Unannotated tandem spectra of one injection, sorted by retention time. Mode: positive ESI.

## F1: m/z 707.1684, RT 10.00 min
184.0734 = 100 / 707.1690 = 53 / 185.0759 = 10 / 125.0002 = 3 / 355.0694 = 2

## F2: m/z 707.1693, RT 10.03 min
184.0736 = 100 / 707.1677 = 63 / 185.0773 = 9 / 125.0014 = 4 / 186.0779 = 3 / 357.0688 = 2 / 361.0315 = 2 / 86.0957 = 2 / 355.0725 = 2 / 299.0637 = 2

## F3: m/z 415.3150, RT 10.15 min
415.3157 = 100 / 184.8908 = 11 / 80.9487 = 7 / 413.2884 = 5

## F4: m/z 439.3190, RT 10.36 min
173.0213 = 100 / 174.0256 = 12 / 315.1216 = 6 / 184.8883 = 5 / 437.2384 = 5 / 80.9479 = 5 / 193.0841 = 4 / 123.0417 = 4

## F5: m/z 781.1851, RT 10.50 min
781.1867 = 100 / 184.0735 = 58 / 778.5800 = 12 / 355.0686 = 8 / 357.0677 = 7 / 226.9503 = 4 / 779.5740 = 4 / 431.0867 = 4 / 372.0996 = 4 / 356.0706 = 3 / 597.4818 = 3 / 216.9264 = 3 / 299.0654 = 2 / 557.4724 = 2

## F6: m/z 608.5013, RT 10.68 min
608.4999 = 100 / 264.2697 = 16 / 200.9511 = 4 / 123.0413 = 3 / 282.2822 = 3 / 158.9639 = 3 / 216.9194 = 3 / 605.2505 = 2

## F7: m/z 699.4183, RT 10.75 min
699.4158 = 100 / 226.9534 = 30 / 158.9658 = 21 / 697.6570 = 11 / 634.5195 = 8 / 697.5286 = 7 / 642.5690 = 6 / 123.0425 = 6 / 216.9263 = 6 / 697.6010 = 5

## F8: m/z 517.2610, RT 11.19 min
517.2604 = 100 / 515.2454 = 57 / 515.3563 = 16 / 502.2361 = 13 / 216.9224 = 12 / 488.2205 = 10 / 123.0421 = 7 / 158.9632 = 7 / 181.0863 = 7 / 514.2628 = 6

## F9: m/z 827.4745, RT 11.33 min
719.3786 = 100 / 827.4763 = 73 / 611.2845 = 65 / 720.3840 = 54 / 718.3691 = 43 / 226.9516 = 41 / 610.2820 = 33 / 688.6207 = 31 / 216.9225 = 26 / 689.6292 = 21 / 612.2876 = 21 / 566.2877 = 13 / 609.2720 = 12 / 158.9657 = 11

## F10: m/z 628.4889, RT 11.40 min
560.5022 = 100 / 561.5074 = 30 / 226.9519 = 21 / 158.9654 = 19 / 90.9766 = 10 / 625.2996 = 7 / 218.9169 = 5 / 216.9239 = 5 / 123.0422 = 4 / 626.3083 = 4 / 181.0832 = 4 / 132.9856 = 4 / 562.5063 = 4 / 227.9525 = 4

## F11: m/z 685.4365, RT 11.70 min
685.4365 = 100

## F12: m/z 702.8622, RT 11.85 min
226.9522 = 100 / 158.9650 = 21 / 362.9268 = 13 / 90.9769 = 8 / 335.1800 = 7 / 699.6205 = 4 / 430.9158 = 4 / 294.9362 = 3 / 227.9544 = 3 / 216.9178 = 2 / 564.9945 = 2

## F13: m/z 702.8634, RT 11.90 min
226.9517 = 100 / 158.9643 = 25 / 362.9262 = 15 / 294.9388 = 10 / 90.9784 = 8 / 430.9168 = 7 / 227.9556 = 6

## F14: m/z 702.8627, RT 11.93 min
226.9518 = 100 / 158.9644 = 28 / 362.9257 = 11 / 294.9380 = 6 / 90.9771 = 5 / 430.9199 = 4 / 227.9517 = 3 / 699.5648 = 3

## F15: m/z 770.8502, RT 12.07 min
226.9518 = 100 / 362.9271 = 17 / 158.9644 = 11 / 430.9102 = 11 / 90.9776 = 7 / 294.9358 = 5 / 228.9555 = 4 / 227.9545 = 3 / 237.1108 = 3

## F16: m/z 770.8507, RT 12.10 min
226.9521 = 100 / 362.9241 = 26 / 158.9629 = 16 / 430.9126 = 9 / 294.9412 = 5 / 90.9765 = 4 / 227.9547 = 3 / 768.7177 = 3

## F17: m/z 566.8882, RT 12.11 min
226.9520 = 100 / 264.2698 = 85 / 158.9641 = 46 / 265.2717 = 16 / 282.2809 = 14 / 90.9769 = 13 / 252.2694 = 10 / 548.5385 = 4 / 253.2742 = 4 / 283.2825 = 3 / 227.9539 = 3 / 362.9268 = 3 / 284.2901 = 2 / 266.2783 = 2

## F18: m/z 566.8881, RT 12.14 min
264.2692 = 100 / 226.9520 = 93 / 158.9646 = 53 / 282.2801 = 23 / 90.9765 = 18 / 265.2739 = 15 / 252.2668 = 10 / 227.9606 = 2 / 253.2743 = 2

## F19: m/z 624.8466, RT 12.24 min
622.0287 = 100 / 226.9521 = 37 / 216.9225 = 18 / 158.9646 = 15 / 540.0046 = 13 / 623.0347 = 13 / 90.9767 = 8 / 218.9195 = 5 / 352.8978 = 4 / 477.9877 = 3 / 393.9712 = 3 / 558.0233 = 3 / 200.9533 = 3 / 80.9484 = 2

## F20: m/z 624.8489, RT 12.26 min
622.0288 = 100 / 226.9516 = 45 / 158.9657 = 26 / 216.9234 = 22 / 623.0320 = 18 / 540.0076 = 12 / 218.9195 = 8 / 90.9772 = 7 / 455.9869 = 6 / 475.9930 = 4 / 352.9013 = 4 / 477.9881 = 3 / 558.0188 = 3 / 200.9495 = 2

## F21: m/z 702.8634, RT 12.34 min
226.9519 = 100 / 158.9645 = 21 / 362.9263 = 19 / 430.9120 = 9 / 294.9394 = 6 / 90.9771 = 5 / 184.0735 = 5 / 227.9557 = 4

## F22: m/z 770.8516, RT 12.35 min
226.9520 = 100 / 362.9277 = 25 / 430.9140 = 18 / 158.9643 = 17 / 294.9396 = 6 / 227.9561 = 4 / 90.9771 = 3 / 498.8995 = 3 / 363.9315 = 2 / 566.8877 = 2

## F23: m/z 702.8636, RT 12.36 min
226.9521 = 100 / 158.9646 = 25 / 362.9275 = 14 / 430.9143 = 7 / 90.9769 = 7 / 227.9558 = 5 / 294.9386 = 5 / 184.0739 = 3

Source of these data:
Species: Kyphosus
Instrument: maXis
Preparation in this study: Digesta homogenized in 50% MeOH/H2O (1:20 w/v), extracted at 4 C, dried, reconstituted with sulfadimethoxine internal standard. Kinetex polar C18 column, water/acetonitrile with 0.1% formic acid, Bruker maXis HD qToF, ESI positive, DDA.
Gut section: midgut 1
Material: gut digesta
Method: polar C18, ESI positive, DDA, maXis HD
Extract: 50% MeOH/H2O
Project: Fishgut Samples from Kona June 2019
